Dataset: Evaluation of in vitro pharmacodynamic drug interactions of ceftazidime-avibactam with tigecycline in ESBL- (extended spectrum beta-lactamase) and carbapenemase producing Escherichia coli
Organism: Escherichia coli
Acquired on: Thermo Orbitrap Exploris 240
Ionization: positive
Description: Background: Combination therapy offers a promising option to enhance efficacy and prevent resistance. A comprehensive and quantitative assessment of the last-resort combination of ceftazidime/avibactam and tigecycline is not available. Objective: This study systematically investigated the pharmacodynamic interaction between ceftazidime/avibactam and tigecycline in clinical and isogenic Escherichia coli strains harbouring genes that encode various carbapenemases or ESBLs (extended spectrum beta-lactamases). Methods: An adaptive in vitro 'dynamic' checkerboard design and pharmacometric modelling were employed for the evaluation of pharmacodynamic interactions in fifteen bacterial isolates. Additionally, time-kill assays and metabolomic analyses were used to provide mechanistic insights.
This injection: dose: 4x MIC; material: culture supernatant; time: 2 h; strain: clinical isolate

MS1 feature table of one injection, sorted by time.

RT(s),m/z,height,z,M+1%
315,639.3190,7.9e5,1,32
315,526.3060,5.7e5,-,-
315,756.4274,5.3e5,-,-
316,217.1368,2.4e6,-,-
316,534.2950,1.2e6,1,31
316,664.4014,6.9e5,-,-
317,118.0861,6.1e6,-,-
317,256.0966,9.2e5,-,-
317,366.2019,8.2e5,-,-
318,481.2651,3.4e6,1,36
318,84.0806,1.2e6,-,-
319,144.1017,1.8e6,-,-
319,637.3577,1.2e6,1,31
319,545.3108,5.5e5,-,-
320,69.0697,5.6e6,-,-
320,382.2444,3.3e6,1,16
320,213.1232,2.6e6,1,17
320,227.1388,1.3e6,-,-
320,497.2712,7.0e5,-,-
320,458.2061,5.7e5,-,-
320,562.2896,5.6e5,-,-
321,625.3908,8.0e5,1,49
321,293.1127,7.9e5,-,-
321,218.1514,7.1e5,-,-
321,424.2074,1.3e6,1,34
321,171.1490,9.0e5,-,-
321,412.1839,8.1e5,1,21
321,356.2175,7.7e5,-,-
322,70.0650,3.8e6,-,-
323,534.3491,6.4e6,1,26
323,92.1101,3.0e6,-,-
323,610.3070,7.6e5,1,34
323,215.1317,5.3e5,-,-
323,217.1431,5.3e5,-,-
324,638.4225,2.8e6,1,29
324,525.3024,1.9e6,-,-
324,601.3909,1.3e6,1,29
324,691.4224,1.3e6,1,28
324,433.2416,8.8e5,-,-
325,211.1439,5.5e6,1,13
325,546.3488,2.8e6,1,37
325,178.0860,2.5e6,1,12
325,132.1048,2.4e6,-,-
325,577.3367,1.2e6,1,33
325,257.1605,1.2e6,-,-
325,229.1674,1.1e6,1,18
325,132.1065,9.8e5,-,-
325,580.3330,5.5e5,1,37
325,430.2736,5.2e5,-,-
325,132.1092,5.0e5,-,-
326,115.0864,1.9e6,-,-
326,667.3681,8.8e5,1,27
326,618.3232,5.7e5,-,-
326,559.3802,5.7e5,-,-
327,479.2969,5.6e6,1,24
327,657.3780,5.2e6,1,35
327,92.1100,4.5e6,-,-
327,173.1282,3.2e6,-,-
327,209.1031,3.2e6,1,10
327,132.1052,2.8e6,-,-
327,673.3519,2.4e6,1,41
327,453.2102,2.1e6,1,22
327,629.3856,1.8e6,1,28
327,182.0921,1.5e6,-,-
327,300.1914,1.4e6,-,-
327,197.1282,1.4e6,-,-
327,587.3750,6.6e5,-,-
327,84.0805,5.5e5,-,-
327,567.3242,5.3e5,-,-
327,649.4116,5.1e5,1,63
328,437.2365,1.1e6,1,21
328,319.1989,8.9e5,-,-
328,421.1600,7.9e5,-,-
328,86.0855,6.9e5,-,-
328,297.1553,6.7e5,-,-
328,350.1472,6.5e5,-,-
328,457.2632,6.5e5,-,-
328,286.2121,6.4e5,-,-
328,433.2760,6.3e5,-,-
328,169.1333,6.0e5,-,-
328,398.1682,5.2e5,-,-
328,114.0911,5.1e5,-,-
329,164.0704,5.5e6,1,9
329,603.3702,7.3e5,-,-
330,209.1282,4.0e6,-,-
330,116.0816,3.0e6,-,-
330,566.3208,1.7e6,-,-
330,612.3589,1.3e6,1,22
330,677.4066,1.3e6,-,-
330,634.3431,1.2e6,1,39
330,226.1468,6.5e5,-,-
331,384.1583,1.7e6,-,-
331,132.1225,8.1e5,-,-
331,221.0917,7.7e5,-,-
331,226.1477,7.3e5,-,-
333,233.1605,3.0e6,1,12
333,343.2335,9.6e5,-,-
334,209.1282,4.6e6,1,15
334,429.2702,1.9e6,-,-
334,394.1968,1.8e6,1,21
334,322.1756,8.1e5,-,-
334,640.4013,6.8e5,-,-
334,574.3435,5.1e5,1,32
334,588.3015,9.8e5,1,36
334,373.1599,8.5e5,1,19
334,490.1847,7.9e5,-,-
334,159.0761,7.6e5,-,-
334,585.3593,7.5e5,-,-
334,511.2502,7.1e5,1,38
334,330.2018,6.3e5,-,-
335,575.3210,1.5e6,1,30
336,227.1517,1.2e6,-,-
336,669.3594,1.0e6,1,42
336,257.1856,5.6e5,-,-
336,295.1523,5.0e5,-,-
337,444.2123,5.2e6,1,29
337,150.0581,3.4e6,-,-
337,596.3389,1.8e6,-,-
337,212.1390,1.6e6,-,-
337,274.1871,5.9e5,-,-
337,123.0843,5.1e5,-,-
338,182.0809,9.2e5,-,-
338,589.3218,9.0e5,1,34
338,215.1318,7.0e5,-,-
338,296.1620,5.2e5,-,-
339,156.0419,1.2e6,-,-
339,344.1924,8.5e5,-,-
339,644.3310,8.1e5,1,27
340,597.3424,6.2e5,-,-
340,521.2597,5.9e5,1,30
341,257.1466,8.8e5,-,-
341,408.2123,7.5e5,1,24
342,216.1357,1.0e6,-,-
343,84.0806,5.7e5,-,-
343,352.1697,5.6e5,-,-
344,452.2497,3.1e6,1,24
344,488.3183,1.8e6,1,24
344,255.1581,1.0e6,-,-
345,358.1603,1.2e6,-,-
346,227.1023,5.0e6,1,9
346,378.2018,2.9e6,1,23
346,377.1849,1.1e6,1,17
346,454.2654,7.3e5,-,-
347,70.0648,5.2e6,-,-
347,118.0897,6.3e5,-,-
347,121.0839,5.6e5,-,-
348,314.2182,5.3e6,1,15
348,119.0830,7.7e5,-,-
348,118.1040,5.3e5,-,-
349,215.1315,6.4e6,1,5
349,431.2970,2.9e6,1,28
349,215.1271,1.7e6,1,18
349,215.1816,1.6e6,-,-
349,577.2968,1.3e6,1,25
349,592.3329,9.4e5,1,48
349,146.0599,5.2e5,-,-
350,237.1232,4.0e6,1,18
350,356.1578,1.4e6,1,28
350,340.1838,1.2e6,-,-
350,329.1491,1.2e6,1,28
350,635.3956,5.3e5,-,-
351,216.1358,5.7e6,1,12
351,169.1333,1.4e6,-,-
351,228.4165,7.2e5,-,-
351,320.1633,6.4e5,-,-
351,253.0945,5.4e5,-,-
351,442.2373,5.1e5,-,-
352,329.1338,9.3e5,-,-
352,74.0599,7.5e5,-,-
352,397.2553,5.5e5,-,-
353,70.0637,4.0e6,1,6
353,447.2232,1.0e6,1,27
353,136.0752,5.3e5,-,-
354,374.2281,4.2e6,1,20
354,141.0656,2.5e6,-,-
354,588.3593,1.5e6,1,26
354,603.3701,1.0e6,1,26
354,412.1840,5.1e5,-,-
355,133.0315,4.4e6,-,-
355,441.2338,1.8e6,-,-
355,182.0809,1.5e6,-,-
355,502.3227,1.4e6,1,19
355,215.0939,8.5e5,-,-
355,512.2706,7.7e5,-,-
355,403.2546,6.5e5,-,-
356,500.3072,2.9e6,1,25
356,429.2702,1.8e6,1,29
356,566.3174,1.7e6,1,30
356,574.3435,1.5e6,1,36
356,288.1913,1.4e6,1,18
356,611.3750,1.1e6,1,30
356,136.0756,9.6e5,-,-
356,500.2230,8.8e5,-,-
356,308.1577,8.4e5,-,-
356,352.1863,7.4e5,-,-
356,273.1554,6.6e5,-,-
357,546.3489,3.4e6,1,24
357,495.2805,2.6e6,1,25
357,397.2441,2.2e6,-,-
357,302.1495,1.6e6,1,20
357,617.3856,9.9e5,1,28
357,559.3441,9.3e5,1,32
357,370.1734,6.7e5,-,-
357,427.2547,6.3e5,-,-
357,312.1315,6.0e5,-,-
357,572.3470,6.0e5,-,-
357,435.1998,5.3e5,-,-
358,488.3072,3.7e6,1,27
358,274.1758,2.6e6,1,15
358,72.0806,2.3e6,-,-
358,76.0755,1.6e6,-,-
358,144.1017,1.0e6,-,-
358,630.3158,7.7e5,1,39
358,554.3172,5.1e5,-,-
359,131.1177,5.1e6,1,8
359,357.2128,4.1e6,1,16
359,114.0912,1.0e6,-,-
359,344.1448,8.3e5,-,-
359,398.2474,5.3e5,-,-
360,578.3209,2.4e6,1,27
360,61.0105,1.9e6,-,-
360,681.3833,8.7e5,-,-
360,603.3161,6.4e5,1,48
360,213.1597,5.8e5,-,-
360,395.1687,5.7e5,-,-
360,623.3419,5.2e5,-,-
361,543.3129,1.6e6,1,38
361,248.1077,1.2e6,-,-
361,643.3469,9.8e5,1,53
361,355.1608,9.0e5,-,-
361,61.7781,5.5e5,-,-
361,601.2640,5.1e5,-,-
362,201.1232,5.9e6,1,10
362,173.1282,4.5e6,1,11
362,471.2920,2.2e6,1,16
362,248.1104,1.1e6,-,-
363,699.3401,4.9e6,1,32
363,471.2807,4.7e6,-,-
363,511.2867,2.8e6,1,31
363,721.3221,2.0e6,1,32
363,247.1191,1.7e6,-,-
363,247.1177,1.6e6,-,-
363,358.1605,1.4e6,1,16
363,376.1533,9.1e5,1,24
363,737.2963,8.2e5,-,-
363,74.0598,7.1e5,-,-
363,606.3155,6.4e5,-,-
363,566.2999,6.0e5,-,-
363,247.1629,5.8e5,-,-
363,150.0826,5.6e5,-,-
363,709.3788,5.3e5,-,-
363,66.2534,5.0e5,-,-
364,372.1558,5.2e6,-,-
364,655.3140,3.4e6,1,22
364,575.3211,1.8e6,1,31
364,677.2958,1.7e6,1,30
364,138.0547,1.2e6,-,-
364,628.2999,7.0e5,1,29
364,352.0204,6.8e5,-,-
365,520.2791,4.6e6,1,20
365,532.2791,1.7e6,1,25
365,157.0969,1.1e6,-,-
365,657.3236,1.1e6,1,42
365,611.2878,9.8e5,-,-
365,693.2700,6.3e5,-,-
365,445.2650,5.3e5,-,-
365,633.2698,5.2e5,1,48
366,344.1036,4.5e6,1,13
366,378.2019,3.4e6,1,19
366,328.1296,2.3e6,1,16
366,472.2844,1.2e6,-,-
366,531.2950,1.1e6,1,23
366,151.0551,1.0e6,-,-
366,87.0261,1.0e6,-,-
366,316.1975,8.9e5,-,-
366,424.2187,5.3e5,-,-
367,591.3160,6.4e6,1,28
367,330.2019,4.3e6,1,16
367,102.0548,3.9e6,-,-
367,61.0105,2.8e6,-,-
367,151.0574,2.2e6,-,-
367,150.0620,1.9e6,-,-
367,138.0483,1.6e6,-,-
367,613.2978,1.5e6,-,-
367,265.1543,1.4e6,-,-
367,667.3763,1.3e6,1,27
367,400.1862,1.2e6,-,-
367,320.1964,1.1e6,1,26
367,519.2552,8.9e5,1,37
367,505.2759,7.7e5,-,-
367,663.3698,7.1e5,-,-
367,150.0837,7.0e5,-,-
367,226.0820,6.6e5,-,-
367,508.2792,6.4e5,-,-
367,134.0309,5.3e5,-,-
367,483.2917,5.1e5,-,-
367,158.0677,5.1e5,-,-
368,211.1439,2.7e6,1,10
368,287.1730,2.2e6,-,-
368,150.0612,1.5e6,-,-
368,251.1135,1.3e6,-,-
368,109.0631,1.0e6,-,-
368,245.1493,9.4e5,-,-
368,150.0526,8.0e5,-,-
368,615.3698,7.9e5,-,-
368,664.3738,5.7e5,-,-
369,308.1576,4.4e6,1,13
369,470.2966,2.7e6,-,-
369,150.0549,2.5e6,-,-
369,593.3257,2.1e6,1,26
369,183.1490,1.8e6,-,-
369,645.3805,1.2e6,1,38
369,609.2996,5.8e5,-,-
369,150.0333,5.8e5,-,-
370,491.2498,2.4e6,1,30
371,352.1863,1.2e6,1,27
371,511.3232,9.6e5,-,-
371,302.2070,6.5e5,-,-
371,659.3965,5.8e5,-,-
371,204.1360,5.6e5,-,-
372,157.1333,2.6e6,-,-
372,457.2652,2.0e6,1,23
372,527.2815,1.2e6,1,31
372,556.3330,9.5e5,1,27
372,313.1212,8.2e5,-,-
372,465.2313,6.9e5,-,-
372,481.2052,5.8e5,-,-
373,443.2495,4.4e6,1,23
373,400.2186,2.2e6,1,28
373,419.1443,1.8e6,1,26
373,575.3472,8.9e5,-,-
373,308.1236,5.7e5,-,-
373,457.2762,5.7e5,-,-
374,588.3592,1.0e6,1,39
374,599.3752,9.0e5,1,40
374,185.1282,8.8e5,-,-
374,733.4325,8.2e5,1,33
374,369.2492,7.6e5,1,27
374,412.1836,5.8e5,-,-
375,90.0548,1.9e6,-,-
375,396.2102,6.0e5,-,-
377,60.0555,1.8e6,-,-
377,508.2870,7.9e5,1,19
377,674.3858,7.8e5,-,-
378,209.1282,2.6e6,1,15
378,60.0555,1.8e6,-,-
378,200.1028,1.5e6,-,-
378,555.2440,1.2e6,1,26
378,456.2082,1.0e6,-,-
378,452.1902,8.7e5,-,-
378,436.2162,7.5e5,1,29
378,227.1519,7.3e5,-,-
378,473.2823,6.1e5,-,-
378,399.2234,5.5e5,-,-
379,449.2389,5.4e6,1,27
379,414.2343,4.0e6,1,22
379,585.3596,2.6e6,1,32
379,419.2608,1.3e6,1,15
379,429.2704,8.9e5,-,-
379,84.0806,5.9e5,-,-
380,683.3708,8.9e5,-,-
380,471.2206,8.1e5,1,21
380,487.1946,8.0e5,1,30
380,215.1334,7.4e5,-,-
380,431.2495,7.2e5,-,-
380,73.0839,6.2e5,-,-
381,226.1297,3.9e6,1,10
381,441.2338,2.5e6,1,27
381,359.1445,1.3e6,-,-
381,215.1319,9.2e5,-,-
381,316.2226,5.2e5,-,-
382,320.1712,5.8e6,1,17
382,145.1082,5.0e6,1,7
382,120.0806,5.0e6,-,-
382,582.3236,2.9e6,1,33
382,172.0966,2.6e6,1,14
382,191.1177,1.0e6,-,-
382,157.0969,9.1e5,-,-
382,462.2341,9.0e5,1,18
382,197.1282,8.4e5,-,-
382,102.0548,7.0e5,-,-
382,217.1427,7.0e5,-,-
383,719.4170,4.1e6,1,34
383,491.2495,3.9e6,1,24
383,243.1336,3.3e6,1,14
383,574.3436,2.8e6,-,-
383,130.0496,1.9e6,-,-
383,638.3383,9.0e5,1,50
383,472.2758,8.8e5,-,-
383,415.2658,8.8e5,-,-
383,645.4169,7.4e5,-,-
383,86.0948,5.2e5,-,-
384,398.1683,5.7e6,1,17
384,382.1943,5.5e6,1,18
384,380.1924,2.5e6,1,25
384,741.3987,1.1e6,1,43
384,212.0374,8.1e5,-,-
384,592.3541,6.6e5,1,44
384,225.1233,6.1e5,-,-
384,757.3730,5.5e5,1,58
